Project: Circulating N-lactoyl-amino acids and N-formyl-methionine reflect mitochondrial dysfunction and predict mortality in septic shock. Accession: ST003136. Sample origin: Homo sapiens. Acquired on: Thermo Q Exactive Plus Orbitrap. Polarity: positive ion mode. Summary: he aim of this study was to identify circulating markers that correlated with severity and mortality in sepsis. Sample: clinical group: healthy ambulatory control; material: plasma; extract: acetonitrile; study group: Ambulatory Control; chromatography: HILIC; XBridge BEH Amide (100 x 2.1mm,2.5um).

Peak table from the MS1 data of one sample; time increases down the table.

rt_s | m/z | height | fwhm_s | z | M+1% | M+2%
250 | 330.098 | 5.9e4 | 11 | - | - | -
250 | 112.087 | 3.3e4 | 26 | - | - | -
251 | 268.009 | 1.8e5 | 8 | - | - | -
251 | 175.119 | 1.8e5 | 13 | - | - | -
251 | 138.013 | 1.3e5 | 13 | - | - | -
251 | 257.155 | 1.2e5 | 7 | - | - | -
251 | 135.003 | 1.2e5 | 13 | - | - | -
251 | 304.212 | 8.5e4 | 6 | - | - | -
251 | 326.146 | 8.4e4 | 7 | - | - | -
251 | 256.096 | 7.7e4 | 5 | - | - | -
251 | 270.006 | 7.1e4 | 4 | - | - | -
251 | 260.075 | 6.8e4 | 7 | - | - | -
251 | 254.136 | 6.7e4 | 7 | - | - | -
251 | 213.160 | 4.5e4 | 22 | - | - | -
251 | 327.964 | 4.2e4 | 6 | - | - | -
252 | 221.095 | 9.9e5 | 5 | 1 | 9 | -
252 | 243.078 | 1.8e5 | 5 | - | - | -
252 | 361.166 | 1.5e5 | 6 | - | - | -
252 | 325.967 | 4.6e4 | 8 | - | - | -
254 | 197.001 | 9.0e4 | 7 | - | - | -
254 | 170.081 | 3.9e4 | 17 | - | - | -
254 | 122.071 | 3.7e4 | 25 | - | - | -
255 | 173.129 | 2.1e5 | 7 | - | - | -
255 | 363.126 | 1.5e5 | 7 | - | - | -
255 | 117.114 | 1.3e5 | 13 | - | - | -
255 | 89.035 | 1.0e5 | 7 | - | - | -
255 | 192.039 | 8.5e4 | 7 | - | - | -
255 | 402.137 | 7.8e4 | 5 | - | - | -
255 | 73.028 | 5.2e4 | 6 | - | - | -
255 | 468.237 | 4.7e4 | 8 | - | - | -
255 | 188.176 | 4.5e4 | 27 | - | - | -
255 | 145.061 | 3.5e4 | 17 | - | - | -
255 | 364.978 | 3.1e4 | 7 | - | - | -
256 | 115.087 | 4.3e5 | 5 | - | - | -
256 | 80.948 | 3.4e5 | 35 | - | - | -
256 | 329.142 | 2.6e5 | 6 | 1 | 16 | -
256 | 234.024 | 2.3e5 | 8 | - | - | -
256 | 366.187 | 1.2e5 | 5 | - | - | -
256 | 188.092 | 1.1e5 | 6 | - | - | -
256 | 408.179 | 1.0e5 | 18 | - | - | -
256 | 154.084 | 9.0e4 | 6 | - | - | -
256 | 387.100 | 8.7e4 | 5 | - | - | -
256 | 75.031 | 7.7e4 | 7 | - | - | -
256 | 153.090 | 7.4e4 | 12 | - | - | -
256 | 291.983 | 6.8e4 | 6 | - | - | -
256 | 341.098 | 5.2e4 | 6 | - | - | -
256 | 293.980 | 5.2e4 | 6 | - | - | -
256 | 149.019 | 4.9e4 | 9 | - | - | -
256 | 142.061 | 4.7e4 | 14 | - | - | -
256 | 210.079 | 4.4e4 | 6 | - | - | -
256 | 421.085 | 3.6e4 | 5 | - | - | -
256 | 82.053 | 3.5e4 | 28 | - | - | -
256 | 168.096 | 3.4e4 | 8 | - | - | -
256 | 191.081 | 3.4e4 | 18 | - | - | -
256 | 495.237 | 3.3e4 | 6 | - | - | -
256 | 173.071 | 3.1e4 | 19 | - | - | -
257 | 257.074 | 7.2e5 | 7 | 1 | 9 | -
257 | 176.029 | 5.4e5 | 5 | - | - | -
257 | 478.264 | 5.1e5 | 5 | - | - | -
257 | 273.048 | 2.9e5 | 7 | - | - | -
257 | 364.196 | 2.8e5 | 5 | - | - | -
257 | 217.068 | 1.5e5 | 11 | - | - | -
257 | 86.101 | 1.4e5 | 7 | - | - | -
257 | 243.084 | 8.3e4 | 6 | - | - | -
257 | 233.988 | 6.1e4 | 5 | - | - | -
257 | 422.195 | 5.7e4 | 14 | - | - | -
257 | 314.180 | 5.1e4 | 5 | - | - | -
257 | 224.064 | 4.8e4 | 5 | - | - | -
257 | 159.076 | 3.1e4 | 13 | - | - | -
257 | 268.056 | 3.1e4 | 5 | - | - | -
258 | 369.152 | 3.3e5 | 6 | 1 | 15 | -
258 | 181.046 | 2.3e5 | 5 | - | - | -
258 | 192.102 | 2.1e5 | 6 | - | - | -
258 | 405.223 | 1.8e5 | 6 | - | - | -
258 | 180.102 | 1.6e5 | 7 | - | - | -
258 | 90.055 | 1.2e5 | 7 | - | - | -
258 | 132.066 | 9.3e4 | 10 | - | - | -
258 | 286.114 | 6.3e4 | 11 | - | - | -
258 | 93.065 | 6.3e4 | 7 | - | - | -
258 | 442.117 | 5.6e4 | 5 | - | - | -
258 | 371.032 | 5.5e4 | 6 | - | - | -
258 | 157.061 | 3.8e4 | 10 | - | - | -
258 | 385.126 | 3.7e4 | 5 | - | - | -
258 | 285.031 | 3.6e4 | 5 | - | - | -
258 | 324.158 | 3.3e4 | 7 | - | - | -
258 | 464.191 | 3.0e4 | 11 | - | - | -
260 | 187.058 | 4.7e5 | 7 | 1 | 8 | -
260 | 283.033 | 3.9e5 | 7 | - | - | -
260 | 289.041 | 3.5e5 | 7 | - | - | -
260 | 640.369 | 5.3e4 | 6 | - | - | -
260 | 404.958 | 4.0e4 | 6 | - | - | -
260 | 346.999 | 3.6e4 | 5 | - | - | -
260 | 638.355 | 3.2e4 | 7 | - | - | -
261 | 263.139 | 4.0e5 | 6 | 1 | 13 | -
261 | 276.181 | 3.8e5 | 6 | 1 | 13 | -
261 | 245.077 | 2.0e5 | 6 | - | - | -
261 | 473.064 | 1.9e5 | 6 | - | - | -
261 | 137.069 | 1.7e5 | 9 | - | - | -
261 | 96.081 | 1.4e5 | 6 | - | - | -
261 | 495.046 | 1.2e5 | 6 | - | - | -
